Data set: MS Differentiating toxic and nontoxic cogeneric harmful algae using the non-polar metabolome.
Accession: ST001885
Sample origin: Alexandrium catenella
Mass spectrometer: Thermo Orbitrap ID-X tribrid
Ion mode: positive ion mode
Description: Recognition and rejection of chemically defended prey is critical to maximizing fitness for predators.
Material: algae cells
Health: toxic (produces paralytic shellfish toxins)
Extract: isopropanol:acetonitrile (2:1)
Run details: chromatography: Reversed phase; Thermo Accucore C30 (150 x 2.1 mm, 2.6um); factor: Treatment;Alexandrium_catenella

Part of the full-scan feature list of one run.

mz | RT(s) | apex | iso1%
934.880 | 558 | 2.8e6 | 79
579.535 | 558 | 1.2e6 | -
1269.094 | 558 | 1.0e6 | 99
952.763 | 558 | 9.1e5 | 20
580.538 | 558 | 7.8e5 | -
900.750 | 558 | 4.9e5 | 33
892.832 | 558 | 4.8e5 | -
1019.748 | 558 | 4.7e5 | 40
1080.896 | 558 | 2.6e6 | 73
906.849 | 558 | 2.3e6 | -
1713.585 | 558 | 1.9e6 | 137
910.822 | 558 | 1.4e6 | 71
1098.963 | 558 | 1.1e6 | 76
173.449 | 558 | 8.4e5 | -
919.844 | 558 | 7.0e5 | 47
922.880 | 559 | 2.2e6 | 70
920.864 | 559 | 1.5e6 | -
1030.880 | 559 | 9.5e5 | 84
1022.932 | 559 | 6.1e5 | 65
941.731 | 559 | 3.7e5 | -
857.757 | 559 | 1.2e6 | 44
899.746 | 559 | 6.6e5 | -
1125.974 | 559 | 6.3e5 | -
1150.986 | 559 | 6.3e5 | -
1032.911 | 559 | 5.6e5 | 72
173.448 | 559 | 5.5e5 | -
1174.995 | 559 | 4.8e5 | -
1718.540 | 559 | 4.4e5 | 119
1074.964 | 560 | 3.1e6 | 69
1006.895 | 560 | 2.5e6 | 65
1049.951 | 560 | 2.1e6 | -
1079.919 | 560 | 6.7e5 | 76
806.797 | 560 | 6.0e5 | 43
1119.026 | 560 | 4.8e5 | 88
1053.903 | 560 | 5.3e5 | 98
1145.042 | 561 | 3.9e5 | 92
794.681 | 561 | 1.4e6 | 61
1127.919 | 562 | 1.4e6 | 80
413.266 | 562 | 1.2e6 | 29
1153.935 | 562 | 5.4e5 | 78
1148.979 | 563 | 3.0e6 | 80
1020.874 | 563 | 8.8e5 | 62
1193.042 | 563 | 8.5e5 | 86
1207.057 | 563 | 7.7e5 | 86
1315.203 | 563 | 5.2e5 | 76
1175.998 | 563 | 4.4e5 | -
1219.058 | 563 | 3.7e5 | 90
1105.935 | 563 | 7.9e5 | 64
1022.911 | 563 | 3.8e5 | 67
1100.979 | 564 | 3.4e6 | 77
1048.948 | 564 | 2.7e6 | -
1155.950 | 564 | 2.2e6 | 85
1221.073 | 564 | 1.3e6 | 96
1235.089 | 564 | 1.1e6 | 89
956.864 | 564 | 9.4e5 | 70
1011.835 | 564 | 5.7e5 | 75
1171.057 | 564 | 5.0e5 | 111
1261.104 | 564 | 4.7e5 | -
1090.974 | 564 | 4.3e5 | 91
493.408 | 565 | 1.6e6 | -
1129.934 | 565 | 9.3e5 | 86
1247.089 | 565 | 5.7e5 | 96
1209.072 | 565 | 5.3e5 | 96
1076.958 | 565 | 4.5e5 | 85
1203.026 | 565 | 1.9e6 | 84
1064.958 | 565 | 1.5e6 | 64
906.885 | 565 | 1.3e6 | 59
841.762 | 565 | 1.1e6 | 50
1181.966 | 565 | 8.4e5 | 87
1195.057 | 565 | 7.1e5 | 95
1180.021 | 565 | 5.5e5 | 19
1014.943 | 565 | 4.8e5 | 56
1001.930 | 565 | 4.7e5 | -
916.870 | 565 | 4.5e5 | 66
1000.927 | 565 | 4.4e5 | -
892.833 | 565 | 4.1e5 | -
893.836 | 565 | 3.8e5 | 23
954.849 | 566 | 1.7e6 | 74
1050.943 | 566 | 1.5e6 | 80
985.820 | 566 | 1.4e6 | 82
1058.911 | 566 | 1.3e6 | 60
920.901 | 566 | 1.1e6 | 65
960.932 | 566 | 1.0e6 | 67
974.948 | 566 | 8.0e5 | 56
1329.073 | 566 | 5.0e5 | 82
822.713 | 566 | 4.2e5 | 66
895.809 | 566 | 4.0e5 | 66
1262.108 | 566 | 3.7e5 | 55
880.870 | 566 | 1.1e6 | 56
864.838 | 566 | 1.1e6 | 65
1303.058 | 566 | 8.8e5 | 100
894.885 | 566 | 7.8e5 | 73
815.747 | 566 | 7.1e5 | 58
1161.073 | 568 | 1.6e6 | 74
1127.998 | 568 | 7.7e5 | -
1081.935 | 569 | 1.9e6 | 74
1147.058 | 569 | 1.9e6 | 86
937.819 | 569 | 9.7e5 | 75
1050.964 | 569 | 2.2e6 | 68
1002.943 | 569 | 2.1e6 | 69
1016.958 | 569 | 1.6e6 | 69
956.864 | 569 | 1.1e6 | 60
935.874 | 569 | 9.2e5 | -
1154.013 | 569 | 8.1e5 | -
1821.679 | 569 | 7.9e5 | 135
832.812 | 569 | 4.0e5 | 61
1795.663 | 570 | 3.2e6 | 138
1107.950 | 570 | 1.4e6 | 69
1173.073 | 570 | 1.2e6 | 82
948.896 | 570 | 8.1e5 | 57
1800.618 | 570 | 6.1e5 | 137
464.373 | 570 | 6.0e5 | 45
962.911 | 570 | 9.6e5 | 79
1187.089 | 570 | 8.2e5 | 93
607.566 | 570 | 3.7e5 | -
1229.042 | 571 | 1.5e6 | 95
950.911 | 571 | 1.0e6 | 86
806.796 | 571 | 8.1e5 | 47
938.854 | 571 | 5.9e5 | 56
885.789 | 571 | 4.6e5 | 47
1562.405 | 571 | 4.2e5 | 107
173.448 | 571 | 4.1e5 | -
361.222 | 571 | 4.1e5 | -
850.786 | 571 | 4.0e5 | -
798.588 | 571 | 4.0e5 | -
1333.250 | 571 | 1.4e6 | 89
982.880 | 571 | 1.2e6 | 80
1557.449 | 571 | 7.6e5 | 124
964.927 | 571 | 7.4e5 | 64
1984.853 | 571 | 5.6e5 | 86
1974.791 | 571 | 5.1e5 | 90
1969.835 | 572 | 2.1e6 | 154
371.316 | 572 | 2.0e6 | 24
1957.835 | 572 | 6.9e5 | 168
1359.266 | 572 | 6.6e5 | 76
1324.190 | 572 | 5.9e5 | 107
1289.136 | 572 | 4.7e5 | 71
1155.026 | 572 | 4.5e5 | 75
1212.989 | 572 | 4.1e5 | 54
369.352 | 573 | 3.2e6 | 26
668.634 | 573 | 2.8e6 | 47
1129.011 | 573 | 2.2e6 | 89
1307.235 | 573 | 1.5e6 | 99
1183.982 | 573 | 1.2e6 | 76
338.342 | 573 | 9.6e5 | 28
1263.120 | 573 | 8.0e5 | 90
1281.219 | 573 | 6.6e5 | 75
1209.997 | 573 | 6.5e5 | 80
1302.208 | 573 | 5.0e5 | 113
1275.120 | 573 | 4.6e5 | 96
1290.208 | 573 | 3.7e5 | 74
279.159 | 573 | 1.6e6 | 23
1943.820 | 573 | 1.1e6 | 156
1249.105 | 573 | 9.3e5 | 80
836.728 | 573 | 7.7e5 | 52
1932.823 | 573 | 7.5e5 | 75
1931.819 | 573 | 3.9e5 | -
1347.266 | 574 | 1.7e6 | 115
1917.804 | 574 | 7.2e5 | 153
205.086 | 574 | 3.7e5 | -
1267.203 | 574 | 9.3e5 | 95
1119.005 | 574 | 7.3e5 | 87
1105.993 | 574 | 6.6e5 | 47
958.880 | 575 | 3.6e6 | 69
1079.977 | 575 | 1.4e6 | 47
1013.851 | 575 | 1.1e6 | 67
984.896 | 575 | 9.4e5 | 82
458.420 | 575 | 9.2e5 | -
1039.867 | 575 | 6.6e5 | 72
1231.054 | 575 | 5.0e5 | 96
1028.958 | 575 | 3.7e5 | 60
1092.990 | 575 | 1.3e6 | 78
1375.297 | 575 | 3.8e5 | 90
1060.927 | 576 | 6.5e5 | 69
838.823 | 576 | 1.4e6 | 58
1109.966 | 577 | 3.9e6 | 77
1189.104 | 577 | 3.7e6 | 80
1078.995 | 577 | 2.2e6 | 77
1163.088 | 577 | 3.7e5 | 79
1030.974 | 578 | 1.0e6 | 81
986.911 | 578 | 9.4e5 | 63
1215.120 | 578 | 9.1e5 | 90
1157.042 | 578 | 7.7e5 | 93
1149.073 | 578 | 4.5e5 | 85
1135.982 | 578 | 1.2e6 | 65
1201.104 | 578 | 1.1e6 | 97
1044.989 | 578 | 9.9e5 | 65
965.851 | 578 | 6.1e5 | 63
472.436 | 578 | 5.3e5 | -
1411.152 | 578 | 4.8e5 | 92
1257.073 | 579 | 1.3e6 | 80
939.835 | 580 | 3.4e6 | 66
978.942 | 580 | 7.0e5 | 69
992.958 | 580 | 5.5e5 | 67
878.818 | 580 | 1.0e6 | 52
1241.021 | 580 | 9.0e5 | 108
990.943 | 580 | 4.6e5 | 58
876.802 | 581 | 9.8e5 | -
922.786 | 581 | 8.0e5 | 61
822.755 | 581 | 7.6e5 | 58
